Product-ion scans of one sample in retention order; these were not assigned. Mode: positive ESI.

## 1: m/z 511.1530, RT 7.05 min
{511.1588, 100} | {374.0868, 27} | {374.1031, 27} | {391.0997, 13}

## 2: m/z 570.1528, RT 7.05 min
{441.1113, 100} | {263.0806, 75} | {231.0353, 50} | {231.0482, 50} | {89.0561, 25} | {231.0930, 25} | {263.0897, 25} | {265.0855, 25} | {381.0852, 25} | {495.0968, 25} | {568.4265, 25}

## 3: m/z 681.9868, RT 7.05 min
{681.9894, 100} | {152.0556, 75} | {348.0672, 50} | {530.0397, 50} | {665.0826, 50} | {665.1080, 50} | {665.1442, 50} | {104.0469, 25} | {348.0750, 25} | {403.1859, 25} | {512.0043, 25} | {512.0679, 25} | {524.0554, 25} | {676.6531, 25}

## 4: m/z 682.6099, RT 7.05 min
{70.0634, 100} | {632.3402, 100} | {136.0625, 50} | {167.0393, 50} | {202.0761, 50} | {348.0724, 50} | {632.6017, 50} | {632.8244, 50} | {665.0898, 50} | {665.1152, 50}

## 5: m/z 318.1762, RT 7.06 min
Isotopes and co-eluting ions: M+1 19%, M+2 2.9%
{130.0957, 100} | {239.1078, 100} | {70.0622, 67} | {70.0669, 67} | {70.0727, 67} | {130.0860, 67} | {172.1078, 67} | {172.1244, 67} | {193.0990, 67} | {255.1411, 67} | {273.1512, 67} | {84.0443, 33} | {112.0872, 33} | {130.0428, 33} | {155.0872, 33} | {189.1263, 33} | {189.1418, 33} | {196.1237, 33}

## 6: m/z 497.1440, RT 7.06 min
{70.0598, 100} | {249.0369, 100}

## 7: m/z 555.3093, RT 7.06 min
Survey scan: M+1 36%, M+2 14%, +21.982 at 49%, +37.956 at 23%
{555.3059, 100} | {329.2225, 79} | {329.2021, 49} | {329.2403, 29} | {232.1622, 20} | {129.0959, 10} | {161.1263, 10} | {227.0964, 10} | {395.1869, 10} | {440.2350, 10} | {458.2625, 10} | {497.1779, 10}

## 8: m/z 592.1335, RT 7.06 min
{592.1302, 100} | {463.1003, 75} | {70.0669, 50} | {463.0701, 50} | {205.0915, 25} | {407.1938, 25} | {486.9942, 25} | {554.8093, 25}

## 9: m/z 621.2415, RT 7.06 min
{180.0923, 100} | {98.0595, 20} | {534.0164, 20} | {603.3336, 20}

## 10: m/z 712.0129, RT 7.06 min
{712.0227, 100} | {560.9462, 75} | {70.0669, 25} | {560.9229, 25} | {560.9595, 25} | {560.9895, 25} | {696.0497, 25}

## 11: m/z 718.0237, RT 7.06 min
{566.9462, 100} | {560.2675, 50} | {709.8308, 50} | {716.1270, 50}

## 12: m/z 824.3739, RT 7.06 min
{824.3658, 100} | {317.1527, 29} | {317.1727, 19} | {428.0288, 19} | {229.0977, 10} | {317.1377, 10} | {717.8428, 10} | {717.8766, 10} | {717.8992, 10} | {718.3474, 10} | {718.3812, 10} | {821.5803, 10}

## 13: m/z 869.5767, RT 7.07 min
{869.5681, 100} | {86.0973, 7} | {473.3229, 7} | {866.8726, 7}

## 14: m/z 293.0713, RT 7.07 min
{156.0723, 100} | {70.0622, 50} | {70.0692, 50} | {110.0730, 50} | {120.0031, 50}

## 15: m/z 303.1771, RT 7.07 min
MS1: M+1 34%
{70.0586, 100} | {70.0680, 100} | {84.0804, 100} | {175.1240, 100} | {84.0507, 50} | {86.0556, 50} | {101.1009, 50} | {112.0917, 50} | {116.0613, 50} | {129.1310, 50} | {158.0889, 50} | {227.1028, 50} | {252.1021, 50}

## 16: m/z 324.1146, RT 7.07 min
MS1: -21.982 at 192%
{97.0671, 100} | {211.0793, 100}

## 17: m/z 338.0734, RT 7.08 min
{81.0670, 100} | {97.0989, 100} | {108.0567, 100} | {126.0659, 100} | {67.0523, 50} | {69.0741, 50} | {71.0809, 50} | {83.0822, 50} | {91.0523, 50} | {95.0851, 50} | {97.1045, 50} | {100.0763, 50} | {109.0948, 50} | {111.0719, 50} | {121.0970, 50} | {135.1150, 50} | {149.1257, 50}

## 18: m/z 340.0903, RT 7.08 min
{340.3319, 100}

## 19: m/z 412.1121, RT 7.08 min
{104.1057, 100} | {104.1143, 40} | {124.9984, 20} | {184.0704, 20} | {244.1141, 20} | {252.1021, 20} | {258.1035, 20} | {267.0360, 20} | {284.0787, 20}

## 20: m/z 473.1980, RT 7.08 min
{252.0976, 100} | {129.0975, 67} | {270.1265, 67} | {70.0610, 33} | {126.0564, 33} | {156.0793, 33} | {253.0892, 33} | {335.1361, 33}

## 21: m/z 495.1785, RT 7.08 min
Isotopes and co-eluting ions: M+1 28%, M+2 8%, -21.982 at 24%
{495.1716, 100} | {358.1245, 68} | {275.0823, 27} | {375.1201, 27} | {123.0454, 14} | {238.0855, 14} | {243.1030, 14} | {275.1056, 14} | {314.1294, 14} | {356.9819, 14} | {375.0793, 14} | {375.1419, 14} | {375.1609, 14}

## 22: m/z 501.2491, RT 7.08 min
{70.0586, 100} | {155.0750, 100} | {167.1155, 100} | {169.1252, 100} | {184.0685, 100} | {204.1006, 100} | {240.0888, 100} | {355.1629, 100} | {447.2356, 100} | {501.2533, 100}

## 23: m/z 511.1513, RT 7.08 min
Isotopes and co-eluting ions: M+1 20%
{291.0319, 100} | {374.0676, 100} | {374.1056, 100}

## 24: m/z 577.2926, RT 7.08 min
{70.0598, 100} | {351.1885, 100} | {504.1014, 100} | {549.3054, 100}

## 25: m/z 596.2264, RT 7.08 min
{596.2202, 100} | {477.1736, 25} | {477.1521, 13} | {477.1828, 13}

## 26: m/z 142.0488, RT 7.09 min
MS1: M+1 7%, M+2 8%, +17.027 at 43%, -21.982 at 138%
{68.0525, 100}

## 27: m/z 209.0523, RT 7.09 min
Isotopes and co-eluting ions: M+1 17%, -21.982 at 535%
{44.0457, 100} | {84.0753, 100}

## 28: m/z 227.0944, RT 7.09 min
{110.0716, 100} | {93.0435, 13} | {156.0776, 13} | {68.0502, 9} | {83.0579, 9} | {95.0536, 9} | {122.0685, 9} | {122.0778, 9} | {164.0704, 9} | {182.0361, 9} | {55.0142, 4} | {82.0530, 4} | {98.0178, 4} | {124.0874, 4} | {139.1002, 4} | {146.0631, 4} | {152.0278, 4} | {152.0659, 4}

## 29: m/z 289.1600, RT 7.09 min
{124.9357, 100} | {70.0587, 50} | {112.0798, 50} | {175.1204, 50} | {272.1467, 50}

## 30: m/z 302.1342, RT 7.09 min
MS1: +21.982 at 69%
{86.0582, 100} | {143.0777, 75} | {70.0634, 50} | {132.0666, 25} | {159.0781, 25} | {245.1186, 25}

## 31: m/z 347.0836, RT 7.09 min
{158.0907, 100} | {70.0634, 50} | {102.0527, 50} | {192.0753, 50} | {249.0503, 50}

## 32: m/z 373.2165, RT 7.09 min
{254.1613, 100} | {70.0657, 75} | {217.1140, 75} | {112.0873, 50} | {167.1192, 50} | {175.1148, 50} | {217.1222, 50} | {356.1807, 50} | {356.2046, 50} | {140.0797, 25} | {155.1118, 25} | {157.1028, 25} | {194.1256, 25} | {195.1176, 25} | {209.0894, 25} | {213.1320, 25} | {237.1217, 25} | {255.1367, 25}

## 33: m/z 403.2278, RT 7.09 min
{175.1185, 100} | {274.1928, 75} | {70.0634, 50} | {158.0889, 50} | {257.1609, 50} | {385.1917, 50} | {403.2310, 50} | {112.0798, 25} | {116.0644, 25} | {385.2303, 25}

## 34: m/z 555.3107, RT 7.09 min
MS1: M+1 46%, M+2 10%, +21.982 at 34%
{555.3161, 100} | {329.2227, 75} | {161.1264, 8} | {169.0923, 8} | {199.1087, 8} | {227.0860, 8} | {227.0986, 8} | {232.1581, 8} | {232.1709, 8} | {288.9908, 8} | {395.1759, 8} | {458.2447, 8}

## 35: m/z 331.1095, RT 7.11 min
{226.0623, 100} | {98.9871, 67} | {128.0332, 67} | {197.1012, 67} | {226.0771, 67} | {286.0933, 67} | {70.0634, 33} | {128.0221, 33} | {134.0636, 33} | {226.0834, 33} | {257.1001, 33} | {269.1115, 33} | {331.1071, 33}

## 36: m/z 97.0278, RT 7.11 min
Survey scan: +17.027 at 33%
{41.0407, 100} | {51.0244, 100}

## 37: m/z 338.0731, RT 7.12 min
{97.0990, 100} | {126.0660, 100} | {57.0707, 67} | {296.3300, 67} | {43.0507, 33} | {55.0507, 33} | {69.0718, 33} | {71.0822, 33} | {81.0695, 33} | {83.0771, 33} | {95.0879, 33} | {97.0256, 33} | {108.0421, 33} | {108.0582, 33} | {110.0363, 33} | {123.1110, 33} | {135.1135, 33} | {163.1484, 33}

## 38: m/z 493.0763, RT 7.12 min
{289.0123, 100} | {249.0393, 50} | {120.0678, 25} | {245.1120, 25}

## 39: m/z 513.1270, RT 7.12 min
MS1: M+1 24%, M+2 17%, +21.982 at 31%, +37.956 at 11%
{384.0895, 100} | {211.0223, 75} | {206.0446, 50} | {231.0375, 50} | {231.0525, 50} | {384.1032, 50} | {513.1210, 50} | {130.0445, 25} | {177.0242, 25} | {179.0360, 25} | {206.0547, 25} | {208.0525, 25} | {235.0145, 25} | {238.0119, 25} | {238.0206, 25} | {257.0753, 25} | {324.0545, 25} | {438.0679, 25}

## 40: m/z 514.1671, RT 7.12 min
{361.1094, 100} | {97.0256, 50} | {136.0429, 50} | {136.0593, 50} | {231.0418, 50} | {251.1015, 50} | {272.1676, 50} | {298.0742, 50} | {344.0781, 50} | {361.1254, 50} | {385.0788, 50} | {399.1920, 50} | {406.8510, 50} | {417.2021, 50}

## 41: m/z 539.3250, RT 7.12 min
{539.3262, 100} | {282.0457, 9} | {411.2135, 9} | {424.2668, 9} | {442.2780, 9} | {522.3069, 9}

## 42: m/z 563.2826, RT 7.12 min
{222.0972, 100} | {129.1039, 50} | {155.0821, 50} | {204.0806, 50} | {260.1305, 50} | {384.1501, 50} | {490.1690, 50} | {518.1339, 50} | {519.1068, 50}

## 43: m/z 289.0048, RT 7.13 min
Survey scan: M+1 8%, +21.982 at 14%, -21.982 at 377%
{124.9372, 100} | {142.9448, 38} | {88.0378, 19} | {116.0674, 19} | {175.1147, 19} | {195.0762, 19} | {212.0992, 19} | {213.0868, 19}

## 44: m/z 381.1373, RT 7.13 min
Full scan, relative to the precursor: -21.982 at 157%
{266.0976, 100} | {381.1398, 100} | {70.0657, 50} | {182.0209, 50} | {252.0842, 50} | {324.1074, 50}

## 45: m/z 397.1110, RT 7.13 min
{89.1091, 100} | {100.0735, 100} | {116.0674, 100} | {282.0950, 100} | {308.1335, 100} | {352.0738, 100} | {397.1167, 100}

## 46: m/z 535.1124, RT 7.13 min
{406.0631, 100} | {70.0669, 50} | {289.0097, 50} | {331.0838, 50} | {362.0469, 50} | {406.0914, 50} | {406.1141, 50} | {518.2487, 50}

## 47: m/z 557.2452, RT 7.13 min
{180.0847, 100} | {180.0960, 50} | {227.1049, 25} | {249.0391, 25} | {331.2270, 25} | {353.0923, 25} | {420.1663, 25} | {557.2414, 25}

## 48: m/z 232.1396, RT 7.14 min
{161.0836, 100} | {160.0740, 21} | {70.0646, 15} | {91.0563, 15} | {133.0778, 10} | {133.0892, 10} | {84.0431, 5} | {84.0778, 5} | {98.0985, 5} | {102.0527, 5} | {105.0657, 5} | {150.0608, 5} | {176.1017, 5} | {215.1205, 5}

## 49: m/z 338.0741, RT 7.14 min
{126.0612, 100} | {126.0723, 100} | {43.0516, 33} | {57.0664, 33} | {67.0489, 33} | {69.0648, 33} | {71.0845, 33} | {83.0809, 33} | {97.0990, 33} | {100.0778, 33} | {108.0509, 33} | {121.0970, 33} | {123.1141, 33} | {125.1337, 33}

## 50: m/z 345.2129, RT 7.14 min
{70.0622, 100} | {173.0956, 100} | {114.0567, 50} | {127.0904, 50} | {129.0959, 50} | {130.0861, 50} | {142.0475, 50} | {147.1129, 50} | {198.9461, 50} | {84.0559, 25} | {84.0804, 25} | {149.0778, 25} | {171.1047, 25} | {185.0900, 25} | {195.0822, 25} | {196.0530, 25} | {196.0806, 25} | {213.0726, 25}

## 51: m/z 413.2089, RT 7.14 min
{136.0592, 100} | {276.1602, 100} | {276.1789, 100} | {70.0587, 50} | {86.0934, 50} | {104.1043, 50} | {110.0657, 50} | {120.9594, 50} | {187.1124, 50} | {267.0499, 50} | {285.0602, 50} | {396.1794, 50}

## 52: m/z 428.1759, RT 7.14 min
{184.0762, 100} | {136.0592, 56} | {70.0634, 14} | {86.0908, 14} | {184.0400, 14} | {245.1164, 14} | {254.1479, 14} | {272.1629, 14} | {368.2014, 14}

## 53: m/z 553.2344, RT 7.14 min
{126.0549, 100} | {204.0906, 100} | {304.9722, 100} | {304.9943, 100} | {553.2286, 100} | {204.1027, 50} | {245.1120, 50} | {407.1770, 50} | {535.2643, 50}

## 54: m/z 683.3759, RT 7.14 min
{70.0669, 100} | {72.0808, 100} | {243.1228, 100} | {531.0269, 100} | {541.2304, 100} | {573.8063, 100} | {574.3483, 100} | {594.2697, 100} | {610.2812, 100} | {611.2814, 100} | {632.8386, 100} | {666.0941, 100}

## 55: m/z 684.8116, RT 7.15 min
{684.8180, 100} | {607.3167, 55} | {641.3012, 28} | {263.1581, 14} | {481.0063, 14} | {607.2821, 14} | {641.2549, 14} | {641.3439, 14}

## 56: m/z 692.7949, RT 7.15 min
{692.7989, 100} | {70.0646, 50} | {127.0904, 50} | {155.0838, 50}

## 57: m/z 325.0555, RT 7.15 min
{112.0873, 100} | {164.9915, 100} | {170.0860, 100} | {179.0529, 100} | {213.0131, 100}

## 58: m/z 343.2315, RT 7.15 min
{72.0796, 100} | {70.0598, 20} | {86.0634, 20} | {116.0629, 20} | {150.1073, 20} | {211.1100, 20} | {263.1284, 20}

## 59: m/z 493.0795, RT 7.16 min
{289.0003, 100} | {120.0616, 16} | {124.9420, 16}

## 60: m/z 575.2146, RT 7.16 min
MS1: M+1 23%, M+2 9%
{575.2142, 100} | {429.1491, 4} | {568.1986, 4} | {573.4293, 4} | {429.1724, 3} | {504.1869, 3} | {70.0646, 2} | {289.0887, 2} | {348.0698, 2} | {429.1986, 2} | {568.1551, 2} | {573.4529, 2} | {209.0407, 1} | {309.1311, 1} | {331.0968, 1} | {331.1173, 1} | {389.1679, 1} | {474.8530, 1}

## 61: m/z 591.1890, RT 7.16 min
{591.1941, 100} | {204.0786, 11} | {584.1528, 11} | {120.0863, 6} | {186.0777, 6} | {204.0967, 6} | {222.0825, 6} | {325.0874, 6} | {346.9957, 6} | {405.1210, 6} | {405.2256, 6} | {436.1230, 6} | {528.1810, 6} | {546.2109, 6} | {589.3880, 6}

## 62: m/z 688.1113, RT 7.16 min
{671.0865, 100} | {688.1058, 80} | {250.1026, 60} | {536.0384, 60} | {671.0720, 60} | {341.0376, 40} | {422.0120, 40} | {439.0390, 40} | {573.1299, 40} | {671.0464, 40} | {671.2430, 40} | {250.0715, 20} | {250.0871, 20} | {314.9569, 20} | {324.0165, 20} | {341.0506, 20} | {359.0640, 20} | {421.9860, 20}

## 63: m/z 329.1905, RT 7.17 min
{197.0972, 100} | {136.0871, 64} | {151.0971, 56} | {70.0669, 34} | {173.0863, 34} | {98.9843, 26} | {140.0764, 26} | {180.0754, 26} | {209.1321, 26} | {329.1870, 26} | {84.0534, 17} | {84.0611, 17} | {109.0728, 17} | {112.0843, 17} | {134.0668, 17} | {157.1098, 17} | {173.1067, 17} | {237.1325, 17}

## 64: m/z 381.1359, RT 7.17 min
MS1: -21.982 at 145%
{114.0357, 100} | {160.0420, 100} | {266.1069, 100} | {381.1345, 100} | {231.0332, 67} | {252.0866, 67} | {59.0569, 33} | {110.0716, 33} | {130.0412, 33} | {145.0595, 33} | {147.0720, 33} | {177.0260, 33} | {182.0210, 33} | {217.0580, 33} | {220.0391, 33} | {234.0718, 33} | {235.0144, 33} | {248.0976, 33}

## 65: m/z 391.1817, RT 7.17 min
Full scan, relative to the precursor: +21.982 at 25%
{84.0817, 100} | {129.1007, 100} | {149.0228, 100} | {262.1332, 100} | {71.0857, 67} | {88.0418, 67} | {130.0845, 67} | {147.1078, 67} | {373.1877, 67} | {56.0498, 33} | {70.0669, 33} | {86.0960, 33} | {101.1080, 33} | {115.0478, 33} | {130.0733, 33} | {147.1231, 33} | {227.0626, 33} | {237.9902, 33}

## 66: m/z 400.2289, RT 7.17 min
{136.0625, 100} | {250.0937, 80} | {251.1014, 80} | {70.0634, 60} | {97.0242, 40} | {110.0701, 40} | {137.0642, 40} | {156.0724, 40} | {175.1185, 40} | {208.1092, 40} | {383.1948, 40} | {56.0466, 20} | {84.0778, 20} | {98.0303, 20} | {101.1109, 20} | {102.0470, 20} | {103.0503, 20} | {129.0927, 20}

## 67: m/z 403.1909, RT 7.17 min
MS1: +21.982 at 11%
{70.0622, 100} | {175.1148, 100} | {158.0889, 67} | {232.1238, 67} | {100.0328, 33} | {102.0456, 33} | {112.0813, 33} | {112.0932, 33} | {116.0674, 33} | {130.0428, 33} | {157.1010, 33} | {158.0942, 33} | {171.1120, 33} | {172.1079, 33} | {214.1467, 33} | {215.1019, 33} | {226.1213, 33} | {227.0944, 33}

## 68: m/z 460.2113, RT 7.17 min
{460.2111, 100} | {175.1148, 50} | {323.1343, 50} | {119.0797, 25} | {158.0942, 25} | {175.1259, 25} | {273.1235, 25} | {296.1025, 25} | {309.1508, 25} | {442.1419, 25}

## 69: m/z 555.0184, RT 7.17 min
{329.2150, 100} | {390.9524, 80} | {329.2303, 60} | {288.9955, 40} | {390.9857, 40}

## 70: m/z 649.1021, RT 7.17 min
{400.0177, 100} | {514.0221, 100} | {514.0571, 100} | {514.0858, 100} | {86.0973, 50} | {120.0786, 50} | {302.0540, 50} | {534.8027, 50} | {649.1074, 50}

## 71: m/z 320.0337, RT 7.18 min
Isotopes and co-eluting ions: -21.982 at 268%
{97.0214, 100} | {167.0336, 100} | {70.0609, 50} | {201.0265, 50} | {201.0385, 50} | {230.9732, 50} | {275.0005, 50} | {275.0192, 50}

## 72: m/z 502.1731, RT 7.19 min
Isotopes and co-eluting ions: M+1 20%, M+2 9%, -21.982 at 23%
{382.1279, 100} | {382.1444, 100} | {415.1462, 100} | {129.1054, 67} | {295.1044, 67} | {415.1662, 67} | {484.1791, 67} | {365.1228, 33} | {382.0785, 33} | {397.1418, 33} | {440.1522, 33} | {440.1669, 33} | {480.2664, 33} | {484.1328, 33} | {484.1915, 33} | {485.1567, 33}

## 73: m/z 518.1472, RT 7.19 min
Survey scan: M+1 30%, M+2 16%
{518.1396, 100} | {136.0607, 9} | {314.9516, 9} | {314.9691, 9} | {431.1158, 9} | {483.2396, 9}

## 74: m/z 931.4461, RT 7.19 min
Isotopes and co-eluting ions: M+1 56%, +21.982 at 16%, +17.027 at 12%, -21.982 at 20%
{931.4537, 100} | {928.5953, 4} | {582.2348, 2} | {582.2585, 2} | {582.2721, 2} | {928.4882, 2} | {928.5482, 2} | {928.6295, 2}

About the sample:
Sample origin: Homo sapiens
MS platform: ABI Sciex 6600 TripleTOF
Study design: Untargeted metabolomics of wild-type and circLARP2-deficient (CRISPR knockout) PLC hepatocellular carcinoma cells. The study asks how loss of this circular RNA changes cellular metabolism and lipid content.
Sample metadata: material: Cultured cells; strain: PLC/PRF/5 (PLC) hepatocellular carcinoma cell line; genotype: circLARP2 knockout; chromatography: HILIC; ACQUITY UPLC BEH Amide (100 x 2.1mm,1.7um)
Project: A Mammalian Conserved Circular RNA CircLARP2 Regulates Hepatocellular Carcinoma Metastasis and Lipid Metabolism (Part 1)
